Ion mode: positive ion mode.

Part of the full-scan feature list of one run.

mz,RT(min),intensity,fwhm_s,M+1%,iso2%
553.537,15.87,1.8e2,28,-,-
531.410,15.88,3.0e2,13,-,-
546.489,15.89,2.5e2,61,-,-
600.525,15.89,1.9e2,16,-,-
628.543,15.89,1.6e2,6,-,-
544.472,15.89,1.5e2,17,-,-
535.490,15.90,1.9e2,25,-,-
556.453,15.90,1.6e2,22,-,-
584.494,15.90,1.6e2,19,-,-
552.533,15.91,3.7e2,127,-,-
565.536,15.91,2.1e2,53,-,-
648.620,15.91,1.6e2,27,-,-
593.565,15.92,1.6e2,22,-,-
535.486,15.93,1.7e2,7,-,-
284.293,15.96,2.7e2,9,26,-
518.456,15.96,1.8e2,25,-,-
636.620,15.96,1.6e2,11,41,-
526.418,15.96,1.6e2,42,-,-
564.534,15.97,3.9e2,145,-,-
440.355,15.97,2.2e2,12,-,-
525.506,15.97,1.6e2,13,-,-
623.268,15.97,2.8e2,5,38,-
634.610,15.97,1.8e2,22,-,-
590.549,15.98,3.0e2,84,62,-
614.509,15.98,2.7e2,9,51,-
549.503,15.98,1.9e2,25,-,-
567.551,15.98,1.8e2,13,-,-
623.273,15.99,2.7e2,7,39,-
528.412,16.01,2.3e2,19,-,-
310.301,16.03,1.4e3,8,-,-
311.311,16.03,4.7e2,8,16,-
554.550,16.03,2.6e2,68,-,-
579.552,16.05,1.9e2,14,-,-
577.537,16.05,1.7e2,9,-,-
636.618,16.05,1.7e2,17,-,-
634.608,16.06,2.0e2,12,-,-
580.564,16.07,3.2e2,53,42,-
806.522,16.07,1.7e2,6,55,-
570.457,16.08,2.3e2,15,-,-
602.549,16.08,2.3e2,72,-,-
410.348,16.08,1.5e2,43,-,-
524.499,16.08,3.0e2,8,-,-
572.465,16.08,2.6e2,6,-,-
616.561,16.08,2.1e2,48,-,-
582.578,16.08,1.7e2,30,-,-
582.571,16.09,2.0e2,6,-,-
578.549,16.11,3.6e2,143,-,-
594.578,16.11,2.7e2,82,-,-
620.593,16.11,2.2e2,70,-,-
566.548,16.12,3.5e2,127,-,-
568.563,16.13,2.3e2,48,-,-
546.486,16.13,2.0e2,35,-,-
586.511,16.13,1.8e2,21,-,-
600.509,16.16,2.1e2,4,-,-
622.606,16.16,1.9e2,37,-,-
523.487,16.16,1.7e2,42,-,-
537.502,16.17,1.8e2,28,-,-
577.534,16.17,1.6e2,18,-,-
615.515,16.17,1.6e2,3,-,-
440.353,16.18,2.2e2,7,-,-
336.320,16.19,4.8e2,7,28,-
510.487,16.19,2.5e2,48,-,-
525.503,16.19,1.6e2,20,-,-
632.591,16.21,1.9e2,56,-,-
630.579,16.21,1.7e2,16,-,-
579.549,16.22,1.8e2,30,-,-
614.507,16.24,2.6e2,8,55,-
608.592,16.24,2.3e2,24,-,-
440.359,16.24,2.3e2,6,47,-
593.565,16.24,1.7e2,27,-,-
605.562,16.24,1.5e2,50,-,-
454.385,16.25,1.9e2,4,-,-
549.493,16.25,1.6e2,4,-,-
596.591,16.25,1.6e2,52,-,-
628.182,16.26,1.8e2,4,-,-
454.370,16.26,1.6e2,12,-,-
556.448,16.26,1.6e2,31,-,-
630.263,16.29,1.6e2,7,-,-
607.231,16.30,8.3e3,4,-,-
1212.531,16.30,7.4e2,6,-,-
671.257,16.30,2.8e2,6,-,-
440.353,16.30,2.3e2,7,-,-
694.276,16.30,1.8e2,5,60,43
655.261,16.31,1.1e3,5,48,22
1229.534,16.31,3.3e2,5,72,34
1245.525,16.31,2.7e2,4,86,49
1819.821,16.31,2.7e2,4,130,81
638.260,16.31,2.7e2,6,-,-
621.258,16.31,1.6e2,6,-,-
1213.529,16.32,1.0e4,5,74,25
608.268,16.32,7.7e3,4,-,-
607.999,16.32,3.1e3,4,-,-
609.290,16.32,2.1e3,6,17,-
607.865,16.32,1.8e3,4,-,-
639.268,16.32,1.1e3,5,43,18
607.651,16.32,6.9e2,3,-,-
623.274,16.32,4.7e2,5,34,-
622.267,16.32,3.8e2,5,-,-
606.578,16.32,3.6e2,127,-,-
1261.523,16.32,3.2e2,5,85,-
673.271,16.32,3.1e2,6,43,20
689.266,16.32,2.0e2,6,-,-
606.268,16.33,2.0e3,9,-,-
1235.519,16.33,3.4e2,5,86,39
672.261,16.33,1.5e2,6,-,-
876.637,16.35,2.0e2,8,-,-
926.558,16.37,3.6e2,4,56,25
482.423,16.38,2.4e2,19,-,-
526.418,16.38,1.5e2,13,-,-
832.611,16.41,2.3e2,9,53,27
600.506,16.41,1.9e2,6,-,-
454.384,16.41,1.8e2,6,-,-
636.613,16.42,1.7e2,6,-,-
596.593,16.43,1.5e2,26,-,-
616.562,16.44,1.7e2,27,-,-
788.587,16.46,3.2e2,8,52,30
744.563,16.47,3.5e2,8,52,34
702.528,16.47,1.6e2,38,-,-
749.526,16.47,1.5e2,8,46,-
700.544,16.50,4.3e2,9,51,-
101.070,16.50,4.2e2,123,-,-
447.316,16.50,3.1e2,5,-,-
494.455,16.51,1.8e2,13,-,-
622.605,16.51,1.7e2,16,-,-
656.520,16.53,4.7e2,6,-,-
618.576,16.53,2.2e2,11,-,-
658.504,16.53,1.7e2,4,-,-
657.532,16.54,2.1e2,7,-,-
593.562,16.54,1.7e2,28,-,-
610.170,16.56,1.4e3,9,59,46
454.372,16.56,1.8e2,8,-,-
440.355,16.57,2.4e2,23,-,-
603.520,16.57,1.6e2,4,-,-
667.183,16.57,4.5e2,4,-,-
612.495,16.57,4.1e2,8,53,-
668.186,16.57,3.6e2,4,-,-
669.186,16.57,3.3e2,4,60,-
568.469,16.58,3.8e2,7,-,-
624.188,16.58,1.8e2,9,-,-
568.572,16.58,1.5e2,4,-,-
524.470,16.60,4.2e2,4,-,-
529.410,16.60,1.9e2,17,-,-
600.508,16.60,1.8e2,4,-,-
569.472,16.61,1.8e2,6,-,-
573.431,16.61,1.6e2,3,-,-
480.423,16.63,2.4e2,3,-,-
570.459,16.63,2.2e2,36,55,101
525.474,16.63,2.1e2,3,-,-
565.533,16.63,1.6e2,12,-,-
586.496,16.64,1.8e2,6,-,-
485.376,16.65,2.0e2,20,-,-
391.273,16.66,1.9e3,4,-,-
392.282,16.66,6.6e2,4,-,-
413.260,16.66,5.2e2,4,29,-
149.024,16.66,4.8e2,4,11,-
279.158,16.66,2.7e2,4,-,-
803.526,16.66,2.6e2,3,-,-
167.035,16.66,1.7e2,4,-,-
393.295,16.67,2.5e2,7,-,-
556.447,16.68,1.5e2,15,-,-
371.308,16.69,2.5e2,5,-,-
656.552,16.69,1.9e2,15,-,-
538.512,16.73,2.5e2,16,-,-
646.598,16.74,1.6e2,13,-,-
648.621,16.75,1.6e2,28,-,-
524.490,16.76,2.4e2,3,47,-
568.565,16.76,1.8e2,18,-,-
586.492,16.78,1.7e2,2,-,-
401.281,16.79,1.7e2,31,-,-
658.508,16.80,2.0e2,5,-,-
616.550,16.80,1.8e2,4,-,-
579.546,16.81,1.6e2,10,-,-
468.407,16.82,1.9e2,4,-,-
536.154,16.85,1.1e3,6,55,40
658.496,16.85,1.7e2,6,-,-
556.444,16.85,1.6e2,2,-,-
600.518,16.86,2.1e2,5,-,-
600.505,16.89,1.9e2,6,-,-
573.462,16.89,1.7e2,4,-,-
538.515,16.90,2.7e2,6,-,-
618.580,16.90,2.3e2,15,-,-
551.512,16.90,1.6e2,19,-,-
616.560,16.91,1.9e2,9,-,-
834.551,16.95,5.1e2,4,52,28
1510.985,16.95,4.2e2,3,92,48
808.530,16.95,3.1e2,4,46,40
848.563,16.95,2.1e2,4,-,-
815.507,16.95,1.9e2,4,-,-
831.549,16.95,1.9e2,3,-,-
800.455,16.95,1.9e2,4,67,-
577.527,16.95,1.6e2,17,-,-
764.512,16.96,5.3e3,4,43,13
769.467,16.96,1.2e3,5,47,16
585.439,16.96,1.1e3,3,53,-
778.528,16.96,8.7e2,4,48,16
738.459,16.96,8.3e2,4,48,14
698.431,16.96,4.8e2,4,44,-
790.521,16.96,3.3e2,3,58,-
720.399,16.96,3.2e2,4,46,-
658.407,16.96,3.1e2,4,35,-
743.421,16.96,3.0e2,5,53,-
785.440,16.96,2.9e2,4,-,-
1515.946,16.96,2.6e2,4,93,-
760.426,16.96,2.5e2,4,51,-
703.395,16.96,2.2e2,5,51,-
792.534,16.96,2.1e2,4,63,32
772.470,16.96,1.8e2,5,-,-
752.476,16.96,1.7e2,4,52,-
847.546,16.96,1.6e2,3,-,-
743.414,16.96,2.9e2,4,55,-
786.454,16.96,1.6e2,5,51,-
1084.808,16.97,3.1e2,3,69,-
563.483,16.98,2.4e2,4,-,-
338.312,17.01,2.6e3,3,-,-
675.659,17.01,1.9e3,4,53,16
339.335,17.01,1.8e3,4,-,-
338.780,17.01,8.3e2,3,-,-
338.868,17.01,7.2e2,3,-,-
228.195,17.01,3.6e2,4,19,-
321.313,17.01,2.7e2,4,-,-
338.622,17.01,2.5e2,3,-,-
605.555,17.01,1.8e2,20,-,-
340.356,17.01,2.8e2,3,-,-
602.545,17.01,2.3e2,27,-,-
650.635,17.01,2.0e2,11,-,-
662.630,17.01,1.8e2,16,-,-
684.579,17.01,1.7e2,6,-,-
610.607,17.01,1.6e2,14,-,-
592.564,17.02,3.6e2,138,59,-
954.587,17.02,3.4e2,7,-,-
580.562,17.02,3.4e2,85,-,-
614.502,17.02,3.2e2,46,57,-
576.531,17.02,3.1e2,50,-,-
468.406,17.02,2.6e2,11,-,-
510.486,17.02,2.5e2,42,-,-
596.591,17.02,2.4e2,44,47,-
630.573,17.02,2.2e2,61,-,-
700.589,17.02,2.1e2,4,-,-
664.640,17.02,1.9e2,4,-,-
642.569,17.02,1.8e2,20,-,-
526.521,17.02,1.8e2,22,46,-
558.483,17.02,1.7e2,28,-,-
674.636,17.02,1.7e2,7,-,-
595.574,17.02,1.7e2,4,-,-
454.396,17.03,3.3e2,5,-,-
620.591,17.03,3.0e2,74,-,-
548.501,17.03,2.9e2,70,-,-
562.516,17.03,2.9e2,54,-,-
574.514,17.03,2.5e2,44,-,-
636.619,17.03,2.3e2,25,-,-
568.562,17.03,2.3e2,31,-,-
656.549,17.03,2.1e2,4,-,-
959.545,17.03,2.0e2,8,61,-
526.419,17.03,1.9e2,31,-,-
612.515,17.03,1.8e2,9,-,-
518.453,17.03,1.8e2,65,-,-
674.625,17.03,1.8e2,7,-,-
670.575,17.03,1.7e2,6,-,-
466.417,17.03,1.6e2,7,-,-
618.574,17.04,3.2e2,64,55,-
572.463,17.04,2.9e2,57,-,-
622.605,17.04,2.8e2,61,44,-
528.408,17.04,2.8e2,97,-,-
600.502,17.04,2.3e2,4,-,-
546.485,17.04,2.1e2,34,-,-
492.439,17.04,2.0e2,56,-,-
587.484,17.04,1.8e2,3,-,-
571.466,17.04,1.7e2,24,-,-
438.383,17.04,1.7e2,43,-,-
609.591,17.04,1.7e2,15,-,-
658.499,17.04,1.7e2,14,-,-
553.535,17.04,1.6e2,20,-,-
547.481,17.04,1.6e2,25,-,-
538.517,17.05,3.2e2,50,-,-
590.546,17.05,3.1e2,60,-,-
440.356,17.05,2.8e2,19,-,-
586.491,17.05,2.4e2,9,-,-
955.591,17.05,2.1e2,8,-,-
532.468,17.05,1.9e2,47,-,-
540.531,17.05,1.9e2,48,-,-
615.498,17.05,1.8e2,7,-,-
575.508,17.05,1.6e2,3,-,-
702.520,17.05,1.6e2,18,-,-
594.575,17.06,3.4e2,62,-,-
532.471,17.06,2.1e2,26,-,-
396.331,17.06,1.9e2,28,-,-
445.313,17.06,1.6e2,21,-,-
480.436,17.07,2.0e2,21,-,-
485.377,17.07,1.6e2,52,-,-
524.499,17.07,2.9e2,39,-,-
644.587,17.07,2.0e2,31,-,-
401.283,17.07,1.9e2,21,33,-
539.510,17.07,1.7e2,13,-,-
640.568,17.07,1.7e2,7,-,-
581.564,17.07,1.7e2,28,-,-
632.590,17.08,2.6e2,75,-,-
357.259,17.08,1.5e2,22,-,-
656.559,17.09,2.1e2,10,-,-
537.502,17.09,1.8e2,6,-,-
565.534,17.10,1.9e2,17,-,-
634.606,17.11,2.7e2,51,-,-
607.576,17.11,1.9e2,36,-,-
624.616,17.11,1.8e2,9,-,-
591.542,17.11,1.7e2,24,-,-
672.617,17.11,1.6e2,14,-,-
529.419,17.12,2.1e2,38,-,-
512.505,17.12,1.7e2,72,-,-
621.591,17.12,1.7e2,20,-,-
466.424,17.12,1.7e2,33,-,-
525.501,17.12,1.6e2,27,-,-
424.363,17.12,1.6e2,26,-,-
494.454,17.12,2.2e2,62,-,-
573.468,17.12,2.0e2,4,-,-
556.449,17.12,1.9e2,23,-,-
452.402,17.12,1.6e2,39,-,-
589.525,17.12,1.6e2,5,-,-
484.377,17.13,3.1e2,133,-,-
523.481,17.13,1.8e2,19,-,-
478.423,17.13,1.6e2,44,-,-
582.577,17.14,2.5e2,45,48,-
588.531,17.14,2.4e2,50,-,-
454.388,17.14,2.4e2,4,-,-
584.490,17.14,1.9e2,19,-,-
563.514,17.14,1.8e2,13,-,-
619.570,17.14,1.7e2,5,-,-
507.452,17.15,1.6e2,61,-,-
608.591,17.16,3.1e2,52,-,-
496.469,17.16,2.2e2,11,-,-
542.432,17.16,1.8e2,12,-,-
658.609,17.16,1.5e2,17,-,-
628.553,17.17,1.9e2,12,-,-
612.530,17.17,1.8e2,7,-,-
684.592,17.17,1.7e2,29,-,-
670.577,17.17,1.6e2,12,-,-
763.497,17.17,7.0e2,6,-,-
750.505,17.17,4.2e2,6,65,24
419.315,17.17,2.2e2,13,-,-
764.516,17.18,7.8e2,6,44,-
663.439,17.18,4.4e2,5,50,-
694.484,17.18,3.0e2,7,54,-
621.582,17.18,1.8e2,4,-,-
680.473,17.18,1.5e2,4,49,-
708.496,17.19,2.8e2,6,-,-
492.442,17.19,1.7e2,20,-,-
539.518,17.19,1.6e2,14,-,-
551.519,17.20,1.9e2,8,-,-
591.549,17.20,1.7e2,4,-,-
561.495,17.20,1.7e2,10,-,-
521.470,17.20,1.6e2,14,-,-
660.618,17.21,2.0e2,42,50,-
410.347,17.21,2.0e2,30,-,-
642.563,17.21,1.8e2,4,-,-
650.634,17.22,2.2e2,4,-,-
524.494,17.23,2.8e2,5,-,-
530.448,17.23,1.6e2,27,-,-
604.562,17.23,3.0e2,136,-,-
609.590,17.23,1.8e2,4,-,-
624.625,17.23,1.5e2,7,43,-
648.619,17.24,2.3e2,60,-,-
610.605,17.24,2.2e2,22,42,-
644.590,17.24,1.9e2,22,-,-
579.551,17.24,1.8e2,5,-,-
664.637,17.24,1.7e2,5,-,-
573.470,17.24,1.7e2,11,-,-
535.484,17.24,1.7e2,16,-,-
493.435,17.24,1.6e2,13,-,-
607.569,17.25,1.8e2,4,-,-
537.501,17.26,1.7e2,10,-,-
595.579,17.26,1.6e2,25,-,-
563.517,17.26,1.6e2,3,-,-
575.508,17.26,1.5e2,6,-,-
554.546,17.27,2.1e2,57,-,-
684.187,17.28,6.6e2,8,65,54
698.203,17.28,1.8e2,6,-,-
619.580,17.28,1.7e2,20,-,-
440.355,17.29,2.8e2,17,-,-
496.464,17.29,2.3e2,12,-,-
700.596,17.29,2.2e2,5,-,-
605.558,17.29,1.8e2,20,-,-
702.527,17.29,1.5e2,23,-,-
608.590,17.30,3.0e2,26,52,-
445.314,17.30,1.6e2,18,-,-
621.587,17.30,1.5e2,3,-,-
401.281,17.31,1.8e2,20,-,-
568.556,17.32,2.2e2,5,-,-
549.497,17.33,1.8e2,58,-,-
542.433,17.33,1.7e2,16,-,-
634.604,17.34,2.6e2,39,-,-
565.530,17.34,1.9e2,17,-,-
635.595,17.34,1.6e2,7,-,-
482.426,17.35,2.4e2,3,-,-
563.514,17.35,1.7e2,9,-,-
621.596,17.35,1.6e2,3,-,-
860.640,17.37,1.7e2,5,-,-
622.599,17.38,2.5e2,7,-,-
587.485,17.38,1.7e2,3,-,-
615.514,17.39,1.6e2,9,-,-
672.617,17.39,1.6e2,13,-,-
766.525,17.39,2.9e2,3,51,-
816.619,17.39,1.9e2,5,52,-
